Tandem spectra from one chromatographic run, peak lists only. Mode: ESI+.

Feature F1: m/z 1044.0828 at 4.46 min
- 148.061 | 0.08
- 209.091 | 0.07
- 245.113 | 1.00
- 246.117 | 0.14
- 342.181 | 0.09
- 355.164 | 0.07
- 356.140 | 0.09
- 373.173 | 0.06
- 455.263 | 0.10
- 472.290 | 0.06
- 486.267 | 0.06
- 583.322 | 0.34
- 584.328 | 0.11
- 638.344 | 0.12
- 827.428 | 0.38
- 828.429 | 0.20
- 829.426 | 0.08
- 865.474 | 0.07
- 866.464 | 0.06
- 866.474 | 0.05
- 1032.604 | 0.12
- 1033.610 | 0.05

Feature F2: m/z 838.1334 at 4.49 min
- 148.061 | 0.06
- 169.133 | 0.08
- 195.114 | 0.07
- 217.132 | 0.07
- 226.118 | 0.12
- 245.113 | 1.00
- 246.116 | 0.14
- 340.161 | 0.14
- 342.180 | 0.14
- 355.161 | 0.08
- 427.266 | 0.06
- 453.244 | 0.13
- 455.264 | 0.10
- 486.264 | 0.07
- 537.294 | 0.06
- 555.325 | 0.06
- 583.322 | 0.31
- 584.326 | 0.12
- 635.343 | 0.06
- 638.349 | 0.10
- 653.360 | 0.12
- 827.422 | 0.14

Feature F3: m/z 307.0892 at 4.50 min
- 121.011 | 0.10
- 125.005 | 0.15
- 138.059 | 0.10
- 139.018 | 0.10
- 153.009 | 0.10
- 153.050 | 0.15
- 154.067 | 0.11
- 155.068 | 0.12
- 156.062 | 0.11
- 157.070 | 0.11
- 176.043 | 0.16
- 181.078 | 0.24
- 182.085 | 0.61
- 183.090 | 0.49
- 194.094 | 0.11
- 210.136 | 0.12
- 213.046 | 0.17
- 259.128 | 0.13
- 281.040 | 0.10
- 296.085 | 0.10
- 305.152 | 0.15
- 307.088 | 1.00

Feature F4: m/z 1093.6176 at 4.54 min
- 199.108 | 0.15
- 227.103 | 0.28
- 228.104 | 0.06
- 229.118 | 0.06
- 247.129 | 0.08
- 308.197 | 0.06
- 326.169 | 0.07
- 344.181 | 1.00
- 345.182 | 0.23
- 427.268 | 0.07
- 454.224 | 0.06
- 455.263 | 0.09
- 472.238 | 0.09
- 583.323 | 0.22
- 584.328 | 0.08
- 585.331 | 0.06
- 638.346 | 0.06
- 926.494 | 0.30
- 927.500 | 0.20
- 1025.557 | 0.06
- 1032.607 | 0.10
- 1033.611 | 0.06

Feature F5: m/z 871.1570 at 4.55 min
- 120.080 | 0.10
- 169.134 | 0.08
- 197.128 | 0.13
- 199.108 | 0.17
- 226.119 | 0.15
- 227.103 | 0.45
- 229.119 | 0.16
- 296.194 | 0.14
- 340.161 | 0.18
- 341.162 | 0.09
- 342.179 | 0.15
- 344.180 | 1.00
- 345.183 | 0.24
- 346.185 | 0.08
- 453.243 | 0.26
- 455.264 | 0.19
- 472.289 | 0.09
- 583.323 | 0.43
- 584.323 | 0.15
- 638.350 | 0.16
- 653.360 | 0.24
- 654.361 | 0.11

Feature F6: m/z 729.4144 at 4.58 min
- 155.117 | 0.19
- 183.111 | 0.20
- 183.150 | 0.22
- 197.130 | 0.24
- 199.106 | 0.33
- 200.111 | 0.22
- 200.139 | 0.75
- 211.142 | 0.21
- 227.101 | 0.51
- 228.132 | 0.18
- 229.119 | 0.18
- 245.128 | 0.32
- 342.182 | 0.36
- 344.180 | 1.00
- 345.186 | 0.21
- 409.243 | 0.26
- 455.262 | 0.42
- 472.291 | 0.19
- 537.301 | 0.18
- 583.320 | 0.59
- 584.322 | 0.26
- 638.349 | 0.35

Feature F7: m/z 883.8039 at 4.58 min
- 86.095 | 0.22
- 173.128 | 0.23
- 198.122 | 0.28
- 199.108 | 0.43
- 201.123 | 0.24
- 211.148 | 0.17
- 226.119 | 1.00
- 227.104 | 0.20
- 229.154 | 0.22
- 312.190 | 0.18
- 339.138 | 0.19
- 340.162 | 0.63
- 341.158 | 0.25
- 344.177 | 0.65
- 345.174 | 0.38
- 425.251 | 0.20
- 426.253 | 0.19
- 453.243 | 0.54
- 454.241 | 0.18
- 523.259 | 0.19
- 524.286 | 0.18
- 816.785 | 0.17

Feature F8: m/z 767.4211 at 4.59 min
- 169.133 | 0.58
- 197.128 | 0.21
- 199.108 | 0.34
- 227.101 | 0.43
- 247.127 | 0.19
- 292.128 | 0.21
- 293.127 | 0.19
- 310.139 | 0.50
- 342.180 | 0.43
- 344.180 | 0.85
- 381.212 | 0.58
- 409.207 | 1.00
- 410.208 | 0.24
- 427.268 | 0.18
- 455.265 | 0.20
- 472.292 | 0.19
- 480.281 | 0.30
- 508.275 | 0.79
- 509.277 | 0.23
- 583.320 | 0.74
- 584.324 | 0.19
- 607.340 | 0.21

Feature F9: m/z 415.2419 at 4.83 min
- 95.059 | 0.10
- 96.043 | 0.15
- 109.029 | 0.19
- 113.073 | 0.11
- 126.056 | 0.17
- 138.055 | 1.00
- 141.067 | 0.10
- 144.066 | 0.20
- 156.077 | 0.12
- 172.945 | 0.10
- 175.985 | 0.13
- 181.156 | 0.13
- 186.072 | 0.14
- 214.138 | 0.10
- 237.026 | 0.11
- 241.052 | 0.11
- 291.024 | 0.10
- 294.047 | 0.10
- 317.158 | 0.11
- 356.121 | 0.12
- 374.240 | 0.11
- 413.325 | 0.15

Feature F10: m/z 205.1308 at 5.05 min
- 81.041 | 0.15
- 82.063 | 0.11
- 85.871 | 0.11
- 91.055 | 0.14
- 98.984 | 0.12
- 103.052 | 0.29
- 105.070 | 1.00
- 110.071 | 0.12
- 112.044 | 0.11
- 116.978 | 0.15
- 118.920 | 0.11
- 120.986 | 0.10
- 133.990 | 0.14
- 150.967 | 0.11
- 152.107 | 0.12
- 157.070 | 0.11
- 165.031 | 0.11
- 172.031 | 0.11
- 175.079 | 0.11
- 188.038 | 0.10
- 188.065 | 0.11
- 194.000 | 0.10

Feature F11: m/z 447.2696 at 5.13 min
- 84.045 | 0.28
- 97.103 | 0.16
- 109.099 | 0.12
- 111.052 | 0.17
- 112.039 | 0.59
- 113.044 | 0.14
- 126.055 | 0.45
- 130.049 | 0.14
- 135.118 | 0.21
- 138.055 | 0.21
- 140.033 | 0.25
- 154.050 | 0.21
- 156.065 | 0.21
- 158.044 | 0.93
- 177.163 | 0.31
- 182.045 | 0.36
- 195.174 | 0.34
- 200.055 | 1.00
- 212.202 | 0.65
- 213.202 | 0.14
- 217.085 | 0.13
- 230.212 | 0.32

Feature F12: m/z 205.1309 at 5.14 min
- 82.960 | 0.12
- 83.067 | 0.09
- 84.956 | 0.11
- 101.058 | 0.13
- 101.074 | 0.10
- 102.092 | 0.09
- 103.053 | 0.26
- 105.069 | 1.00
- 106.073 | 0.26
- 110.065 | 0.10
- 110.978 | 0.09
- 116.048 | 0.09
- 117.071 | 0.10
- 118.063 | 0.19
- 122.042 | 0.10
- 123.045 | 0.09
- 126.930 | 0.11
- 129.041 | 0.12
- 137.012 | 0.09
- 141.020 | 0.11
- 163.062 | 0.11
- 182.078 | 0.09

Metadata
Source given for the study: environmental samples
Acquired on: maXis
Preparation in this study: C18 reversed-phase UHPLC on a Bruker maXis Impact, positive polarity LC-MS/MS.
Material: bacterial isolate
Setting: cave
Dataset: Cave Bacteria Metabolic Profiling
MassIVE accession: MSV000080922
